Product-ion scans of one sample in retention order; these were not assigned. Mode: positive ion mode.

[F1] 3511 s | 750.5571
- STRONG, over 25%: 184.073
- MEDIUM, 5 to 25%: 707.498, 609.517, 587.538, 387.292, 185.077, 164.008, 120.966
- WEAK, up to 5%: 441.236, 146.982

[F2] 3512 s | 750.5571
- STRONG, over 25%: 707.575, 626.636, 625.603, 390.318, 364.289, 184.011
- MEDIUM, 5 to 25%: 663.520, 609.670, 392.394, 387.348

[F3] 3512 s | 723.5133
- STRONG, over 25%: 664.602, 599.656
- MEDIUM, 5 to 25%: 663.602, 625.677, 598.680, 577.693
- WEAK, up to 5%: 608.744, 184.067

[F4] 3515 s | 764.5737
- STRONG, over 25%: 102.128
- MEDIUM, 5 to 25%: 264.269, 186.078, 185.077, 184.073
- WEAK, up to 5%: 387.289

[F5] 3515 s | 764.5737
- STRONG, over 25%: 584.617, 387.394, 378.276, 264.230, 185.998, 185.018, 183.993
- MEDIUM, 5 to 25%: 746.590, 602.621, 579.646

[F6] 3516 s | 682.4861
- STRONG, over 25%: 665.674, 664.526
- MEDIUM, 5 to 25%: 562.490, 536.747, 535.595, 454.437, 442.398
- WEAK, up to 5%: 625.766, 343.425, 279.296

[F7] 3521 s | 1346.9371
- STRONG, over 25%: 1144.076, 762.831, 691.363, 656.755, 639.613, 638.939
- MEDIUM, 5 to 25%: 990.721, 982.770, 477.425, 299.299

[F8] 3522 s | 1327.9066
- STRONG, over 25%: 665.593, 664.604, 663.597, 608.524, 607.537, 552.470, 496.381, 495.343
- MEDIUM, 5 to 25%: 609.537, 551.393

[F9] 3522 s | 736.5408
- STRONG, over 25%: 185.077, 184.073
- MEDIUM, 5 to 25%: 296.322, 295.319, 294.315, 186.078
- WEAK, up to 5%: 125.000

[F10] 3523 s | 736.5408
- STRONG, over 25%: 663.521, 295.305, 294.298, 184.014
- MEDIUM, 5 to 25%: 296.314, 186.044, 184.998
- WEAK, up to 5%: 449.506

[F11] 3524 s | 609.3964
- STRONG, over 25%: 553.336, 497.272, 496.269
- MEDIUM, 5 to 25%: 609.397, 552.334, 441.210, 440.206, 343.332, 310.311, 282.278

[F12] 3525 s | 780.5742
- STRONG, over 25%: 762.701, 639.703, 394.371, 393.377, 392.379, 389.364, 388.356, 387.396
- MEDIUM, 5 to 25%: 761.733, 365.362

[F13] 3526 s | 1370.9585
- STRONG, over 25%: 787.791, 786.702
- MEDIUM, 5 to 25%: 1336.350, 1090.921, 808.901, 789.410, 785.231, 734.713, 584.712
- WEAK, up to 5%: 1157.760

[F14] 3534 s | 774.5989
- STRONG, over 25%: 731.603, 184.005
- MEDIUM, 5 to 25%: 633.638
- WEAK, up to 5%: 651.625, 414.327

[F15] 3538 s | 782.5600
- STRONG, over 25%: 184.073, 146.982
- MEDIUM, 5 to 25%: 599.501, 577.519
- WEAK, up to 5%: 723.494, 125.000

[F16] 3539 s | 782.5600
- STRONG, over 25%: 723.553, 599.592
- MEDIUM, 5 to 25%: 641.673, 183.984
- WEAK, up to 5%: 724.191

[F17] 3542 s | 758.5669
- STRONG, over 25%: 617.665, 184.029
- MEDIUM, 5 to 25%: 698.631
- WEAK, up to 5%: 699.608, 660.686, 659.694

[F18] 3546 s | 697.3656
- STRONG, over 25%: 680.465, 340.095, 323.390
- MEDIUM, 5 to 25%: 679.657, 305.369

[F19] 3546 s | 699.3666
- STRONG, over 25%: 682.339, 342.089, 324.390, 323.345
- MEDIUM, 5 to 25%: 681.170, 568.833, 341.158, 340.071, 305.334
- WEAK, up to 5%: 574.674

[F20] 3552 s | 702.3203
- STRONG, over 25%: 339.289
- MEDIUM, 5 to 25%: 702.321, 364.261, 313.274, 311.258, 266.284
- WEAK, up to 5%: 265.253, 184.074, 121.101, 95.085

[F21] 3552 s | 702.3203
- STRONG, over 25%: 364.333, 339.348
- MEDIUM, 5 to 25%: 684.663, 392.390, 390.359
- WEAK, up to 5%: 313.321, 311.361

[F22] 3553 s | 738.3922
- STRONG, over 25%: 186.077, 185.077, 184.073, 164.009, 146.982
- MEDIUM, 5 to 25%: 695.495, 592.531, 361.269, 293.284, 120.966

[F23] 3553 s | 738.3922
- STRONG, over 25%: 695.634, 614.662, 613.642, 378.341, 361.305, 184.163
- MEDIUM, 5 to 25%: 720.823, 679.601, 597.758, 186.026

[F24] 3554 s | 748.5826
- STRONG, over 25%: 607.720, 184.047
- MEDIUM, 5 to 25%: 606.804, 605.712

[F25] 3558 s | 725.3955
- STRONG, over 25%: 681.628, 666.606, 627.644, 600.623, 364.276
- MEDIUM, 5 to 25%: 682.606, 605.729, 601.641, 365.386, 361.390

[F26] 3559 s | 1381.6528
- STRONG, over 25%: 1177.922, 1016.915, 1015.966, 1015.073
- MEDIUM, 5 to 25%: 1364.171, 1293.352, 1179.144, 1127.728, 814.780, 718.850

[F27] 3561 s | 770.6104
- STRONG, over 25%: 726.676, 629.705, 184.046
- MEDIUM, 5 to 25%: 727.662, 711.649, 628.760

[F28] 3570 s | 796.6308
- STRONG, over 25%: 737.641, 655.724, 184.048
- MEDIUM, 5 to 25%: 613.696

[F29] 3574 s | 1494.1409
- STRONG, over 25%: 760.698, 748.725, 747.838, 746.856, 734.793, 607.678, 606.677, 605.771
- MEDIUM, 5 to 25%: 774.904, 720.713

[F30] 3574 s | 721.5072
- STRONG, over 25%: 371.047, 184.073
- MEDIUM, 5 to 25%: 185.077
- WEAK, up to 5%: 186.078

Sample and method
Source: Homo sapiens
Instrument: LTQ Orbitrap Velos
Treatment: mock infection (no virus)
Material: primary lung fibroblasts
Time: 48 h
Method: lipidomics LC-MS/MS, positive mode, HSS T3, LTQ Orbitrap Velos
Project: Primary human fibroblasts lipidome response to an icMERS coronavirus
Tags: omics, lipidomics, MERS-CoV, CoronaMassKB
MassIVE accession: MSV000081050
